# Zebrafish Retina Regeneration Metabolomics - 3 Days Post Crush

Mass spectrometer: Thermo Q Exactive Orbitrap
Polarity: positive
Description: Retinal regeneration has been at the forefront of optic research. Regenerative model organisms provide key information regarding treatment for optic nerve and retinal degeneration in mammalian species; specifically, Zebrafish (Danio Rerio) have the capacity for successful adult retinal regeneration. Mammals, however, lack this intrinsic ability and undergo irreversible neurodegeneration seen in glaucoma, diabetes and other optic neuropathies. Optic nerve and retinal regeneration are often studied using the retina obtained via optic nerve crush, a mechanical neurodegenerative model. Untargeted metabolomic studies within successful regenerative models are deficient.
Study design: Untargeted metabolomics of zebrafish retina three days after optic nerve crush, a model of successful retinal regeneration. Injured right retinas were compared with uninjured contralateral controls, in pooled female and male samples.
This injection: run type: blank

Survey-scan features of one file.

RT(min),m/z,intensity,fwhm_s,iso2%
8.09,135.101,4.5e6,8,-
8.11,166.963,3.1e5,52,-
8.11,200.023,1.6e5,14,-
8.11,158.996,8.7e4,16,-
8.11,177.007,8.4e4,12,-
8.12,125.986,6.1e6,4,-
8.12,181.028,3.3e6,30,-
8.12,222.055,3.6e5,38,-
8.12,310.936,2.5e5,14,-
8.12,199.039,2.1e5,30,-
8.12,242.948,2.1e5,13,-
8.12,260.959,1.7e5,13,-
8.12,283.975,1.4e5,13,-
8.12,184.973,9.7e4,54,-
8.12,143.995,8.3e4,28,-
8.14,140.002,4.8e6,25,1
8.14,98.976,1.6e6,28,-
8.14,158.012,1.6e6,29,-
8.14,246.943,3.4e5,29,-
8.14,116.986,3.0e5,28,-
8.14,287.970,1.7e5,27,-
8.16,296.920,3.2e5,41,-
8.16,408.873,1.3e5,26,-
8.16,122.547,1.2e5,21,-
8.16,422.888,8.2e4,15,-
8.18,269.959,3.4e5,27,-
8.19,125.986,7.6e6,6,-
8.19,208.039,7.9e5,43,-
8.19,228.933,4.9e5,29,-
8.19,310.986,1.7e5,29,-
8.19,99.531,9.9e4,27,-
8.21,168.016,2.5e5,35,-
8.23,129.979,1.7e5,26,-
8.25,143.997,1.6e6,29,-
8.25,90.526,1.2e5,20,-
8.28,125.986,8.1e6,21,1
8.28,167.013,4.7e6,34,-
8.28,84.960,1.6e6,28,-
8.28,214.917,6.6e5,22,-
8.28,255.944,4.3e5,21,-
8.28,185.023,3.9e5,34,-
8.28,171.005,1.1e5,28,-
8.30,232.928,4.0e5,22,-
8.30,152.947,3.7e5,183,-
8.30,282.904,3.2e5,27,-
8.30,296.970,2.2e5,23,-
8.30,273.954,2.1e5,22,-
8.30,300.915,1.4e5,24,-
8.30,394.857,1.2e5,16,-
8.30,170.957,9.0e4,184,-
8.30,358.890,8.7e4,21,-
8.30,162.007,8.3e4,28,-
8.32,350.892,9.6e4,49,-
8.33,102.970,8.2e4,30,-
8.40,314.931,1.3e5,42,-
8.42,364.907,1.1e5,59,-
8.44,135.101,4.6e6,27,-
8.44,262.916,9.5e4,59,-
8.53,285.932,1.3e5,82,-
8.58,114.091,8.5e6,9,-
8.67,114.091,8.3e6,4,-
8.68,193.973,2.3e5,194,-
8.70,173.081,2.6e5,96,-
8.72,217.107,4.9e6,28,-
8.81,230.890,1.2e5,117,-
8.81,213.123,1.1e5,198,-
8.84,271.916,2.1e5,135,-
8.84,298.877,1.5e5,149,-
8.86,248.900,1.2e5,147,-
8.93,217.107,4.7e6,8,-
8.96,198.004,8.8e4,26,-
9.00,312.892,1.6e5,120,-
9.03,143.997,4.4e5,122,-
9.07,129.139,1.4e5,95,-
9.08,146.165,2.3e6,93,-
9.15,217.107,4.6e6,12,-
9.15,173.081,2.6e5,39,-
9.21,114.091,8.0e6,9,-
9.24,217.107,4.8e6,10,-
9.40,217.107,4.7e6,6,-
9.42,160.181,3.2e6,59,-
9.50,135.101,4.3e6,53,-
9.56,160.181,4.2e6,34,-
9.57,302.937,8.6e4,160,-
9.69,114.091,8.1e6,6,-
9.78,114.091,8.3e6,7,-
9.82,125.986,1.8e6,75,-
9.83,114.091,8.1e6,10,-
10.13,217.107,4.8e6,20,-
10.27,114.091,7.7e6,4,-
10.34,114.091,8.2e6,4,-
10.43,114.091,8.2e6,4,-
10.45,135.101,4.2e6,40,-
10.46,114.091,8.3e6,23,-
10.50,114.091,8.1e6,5,-
10.53,217.107,4.9e6,7,-
10.53,288.289,1.8e5,314,-
10.71,114.091,8.1e6,7,-
10.72,135.101,4.1e6,9,-
10.74,220.934,3.2e5,164,-
